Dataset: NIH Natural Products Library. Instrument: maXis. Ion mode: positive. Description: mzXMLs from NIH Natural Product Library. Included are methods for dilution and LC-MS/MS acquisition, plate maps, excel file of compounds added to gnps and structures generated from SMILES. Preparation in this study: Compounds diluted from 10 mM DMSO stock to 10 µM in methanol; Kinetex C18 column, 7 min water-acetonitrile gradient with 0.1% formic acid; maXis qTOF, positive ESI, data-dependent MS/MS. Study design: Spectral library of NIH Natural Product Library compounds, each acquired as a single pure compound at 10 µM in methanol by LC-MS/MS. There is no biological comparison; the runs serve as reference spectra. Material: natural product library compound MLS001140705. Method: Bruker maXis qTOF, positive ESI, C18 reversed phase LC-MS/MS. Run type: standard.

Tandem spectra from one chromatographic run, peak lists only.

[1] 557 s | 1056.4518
537.3928|1000; 538.3961|997; 539.3927|433; 540.3964|127

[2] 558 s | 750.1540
135.8643|122; 387.2075|231; 441.2869|116; 487.1848|118; 537.3890|127; 632.4232|113; 655.3177|113; 693.3420|211; 694.3432|188; 695.3546|129; 709.3752|1000; 710.3871|590; 711.3830|512; 712.3806|233

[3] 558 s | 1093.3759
224.9440|292; 240.9619|257; 409.1435|320; 410.1470|314; 411.1404|251; 412.1302|257; 464.7963|314; 537.3957|320; 577.3311|1000; 578.3256|366; 578.3400|332; 579.3251|789; 579.3961|257; 610.9884|246

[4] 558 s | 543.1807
132.9638|285; 146.9237|358; 160.9332|309; 174.9219|439; 190.9318|350; 194.9208|358; 208.9813|293; 218.9959|285; 235.0214|358; 295.8626|293; 300.8301|423; 523.2837|342; 540.3917|1000; 541.4033|333

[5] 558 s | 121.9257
106.0616|156; 107.0738|1000

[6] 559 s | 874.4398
129.9858|212; 158.9674|294; 242.9222|300; 243.9252|212; 294.9426|194; 306.8877|200; 362.9221|200; 363.2482|235; 371.1619|212; 378.8934|259; 510.6812|241; 537.3916|1000; 538.3831|353; 588.8049|235

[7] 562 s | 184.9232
97.9640|298; 98.9622|855; 116.0532|274; 116.9733|347; 117.9800|258; 118.8984|282; 118.9678|1000; 126.9689|395; 143.9951|339; 144.0667|419; 155.0568|339; 158.0926|282; 171.0892|306; 171.1075|242

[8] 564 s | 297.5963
113.9062|394; 126.9538|372; 144.9643|1000; 147.0007|489; 151.9351|394; 155.9602|394; 170.9330|426; 172.9216|415; 182.8968|564; 208.8860|479; 214.9153|436; 215.8906|415; 234.9418|426; 234.9900|638

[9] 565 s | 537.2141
186.9243|838; 200.9465|774; 228.9588|919; 264.0630|774; 265.9324|822; 284.8078|790; 284.9254|984; 288.7918|1000; 296.3492|935; 373.2815|806; 406.7903|951; 416.4691|871; 444.9114|854; 494.2508|887

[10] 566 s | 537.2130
102.8783|525; 136.9849|495; 139.9899|465; 180.9320|525; 184.0809|515; 214.9175|1000; 218.9137|505; 272.8118|565; 357.7691|495; 385.2934|575; 460.3153|626; 467.2804|525; 477.9674|535; 483.7633|515

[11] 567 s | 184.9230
97.9682|609; 98.9658|467; 99.9879|489; 101.9511|641; 110.9563|435; 114.9540|446; 115.9656|750; 116.9493|457; 118.9679|1000; 126.9687|598; 128.9601|467; 133.9895|435; 141.9725|641; 155.0572|467

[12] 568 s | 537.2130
158.9395|677; 187.0437|693; 204.9866|629; 208.9263|903; 231.9011|693; 302.0949|710; 347.0604|613; 362.9783|742; 369.2044|1000; 390.8795|726; 391.8126|887; 394.2036|661; 394.8638|613; 443.1575|613

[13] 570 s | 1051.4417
220.9316|306; 288.9126|342; 393.8000|414; 537.3974|1000; 538.4045|261; 539.4001|667; 540.3973|270; 541.0822|288; 763.7300|243; 806.9797|234; 884.1993|306; 895.5569|504; 946.9047|234; 1011.4732|234

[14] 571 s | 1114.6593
107.1383|108; 132.9820|152; 158.8643|132; 166.1531|139; 175.9811|152; 192.0094|182; 194.0336|1000; 196.0322|767; 197.0273|159; 569.3928|115; 740.6317|112; 927.1853|145; 973.6602|172; 1016.6465|142

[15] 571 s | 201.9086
97.9699|400; 100.9432|467; 102.9587|389; 112.9545|1000; 114.9815|467; 115.9781|489; 117.9346|456; 120.9537|389; 135.9383|567; 142.9723|622; 144.0643|433; 146.0972|567; 158.9646|489; 196.9794|633

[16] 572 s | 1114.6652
114.8813|104; 133.0510|115; 150.9898|84; 176.0265|98; 178.0253|91; 192.0212|157; 194.0337|1000; 195.0350|100; 196.0335|317; 372.8429|142; 884.0951|80; 921.9636|82; 924.0678|93; 934.6980|80

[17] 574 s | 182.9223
97.9674|1000; 98.9653|352; 100.9303|517; 113.9643|857; 116.9533|472; 126.9686|571; 130.9769|505; 131.9673|406; 132.9063|406; 141.9295|341; 141.9612|549

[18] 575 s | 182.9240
97.9686|1000; 99.9418|328; 100.9319|728; 101.9495|808; 112.9883|424; 119.9555|368; 126.9717|400; 128.9394|304; 128.9642|392; 130.9677|344; 140.9448|344; 141.9607|400; 174.9796|328; 176.9782|328

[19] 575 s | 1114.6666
156.8289|78; 159.0700|78; 162.9694|88; 174.9980|99; 192.0142|86; 194.0351|1000; 195.0361|172; 196.0312|162; 197.0325|91; 204.0324|88; 210.7802|86; 221.9864|80; 748.9801|84; 864.9601|82

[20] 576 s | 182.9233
97.9689|1000; 98.9688|395; 105.9447|330; 112.9566|587; 113.9648|486; 116.0103|468; 116.9714|385; 118.9470|908; 128.9394|321; 130.9654|395; 143.9592|486; 156.9734|330; 157.9475|440; 167.9538|486

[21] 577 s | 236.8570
95.0528|449; 128.1136|459; 128.8987|571; 132.9591|449; 141.9576|337; 154.9478|418; 156.9834|367; 162.9135|449; 167.9176|521; 168.9261|1000; 193.8966|439; 195.9111|235; 212.0187|326; 224.8482|428

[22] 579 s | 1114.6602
102.9265|154; 115.0434|181; 119.0808|146; 155.1486|150; 159.0450|177; 192.0228|223; 194.0343|1000; 195.0368|188; 196.0302|408; 468.3384|165; 543.6188|208; 877.3732|181; 922.0418|142; 958.9672|169

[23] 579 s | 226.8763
97.9720|439; 101.9475|1000; 105.9468|736; 110.9666|615; 116.9706|934; 128.9372|439; 138.1004|428; 139.9708|461; 156.9799|461; 163.9950|417; 169.0855|505; 177.9169|439; 184.9700|472; 189.9481|527

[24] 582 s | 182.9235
97.9669|1000; 97.9975|396; 98.9732|396; 100.9284|604; 112.9545|396; 114.9580|396; 116.9705|354; 122.0176|440; 126.9650|491; 128.9409|362; 130.9646|293; 147.9142|448; 152.9475|328; 170.9044|336

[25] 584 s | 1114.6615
158.9622|90; 173.7918|75; 175.1562|104; 176.0238|102; 192.0196|109; 194.0343|1000; 195.0375|75; 196.0307|333; 197.0414|97; 800.8928|95; 842.1619|114; 888.7643|122; 938.5779|109; 952.6850|109

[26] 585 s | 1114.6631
135.9129|122; 153.1224|96; 174.0043|114; 194.0345|1000; 194.0704|146; 195.0346|131; 196.0363|268; 197.0186|96; 206.0281|120; 211.9995|207; 574.9775|128; 921.6187|96; 985.0462|96; 1083.4995|128

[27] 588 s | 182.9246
97.9693|1000; 102.9448|495; 109.0254|234; 109.0961|383; 113.9659|439; 118.9420|383; 126.9629|448; 130.0062|103; 140.9539|505; 141.9605|365

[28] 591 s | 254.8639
97.1012|436; 102.9567|479; 149.9131|542; 178.9190|458; 183.9091|1000; 191.8760|542; 191.9781|436; 193.9022|426; 195.9222|500; 198.9294|458; 199.9262|447; 203.9386|447; 234.9540|479; 236.9473|468

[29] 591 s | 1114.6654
176.0237|176; 191.0636|176; 192.0636|160; 194.0346|1000; 196.0322|473; 197.0465|266; 204.0531|181; 211.9949|245; 749.7156|202; 831.6191|181; 873.5331|202; 923.5718|181; 951.9595|346; 990.3813|170

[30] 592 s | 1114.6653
174.0068|112; 176.0158|149; 192.0166|166; 194.0346|1000; 196.0349|581; 204.0076|154; 254.1063|203; 365.1429|112; 661.7059|112; 689.6618|91; 857.6531|145; 985.5081|133; 1001.9143|112; 1029.9017|129

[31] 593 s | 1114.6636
125.9333|145; 194.0371|1000; 194.1184|102; 195.0346|109; 196.0358|391; 221.9983|115; 431.1608|72; 569.7017|158; 807.1508|138; 814.0923|76; 840.6892|132; 894.5557|138; 932.9274|89; 1051.8037|92

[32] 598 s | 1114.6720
165.9709|239; 176.0262|268; 178.0228|174; 194.0358|1000; 194.1099|246; 196.0001|268; 196.0341|747; 202.0111|341; 204.0359|312; 611.6171|319; 748.6038|174; 790.5781|232; 828.6251|232; 867.4490|312

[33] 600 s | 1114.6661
133.9778|370; 134.0976|228; 169.0002|543; 193.8137|424; 194.0338|1000; 194.1103|489; 195.0320|293; 196.0330|935; 221.9866|402; 740.6703|391; 834.3657|272; 836.4020|522; 891.4826|217; 981.8387|239
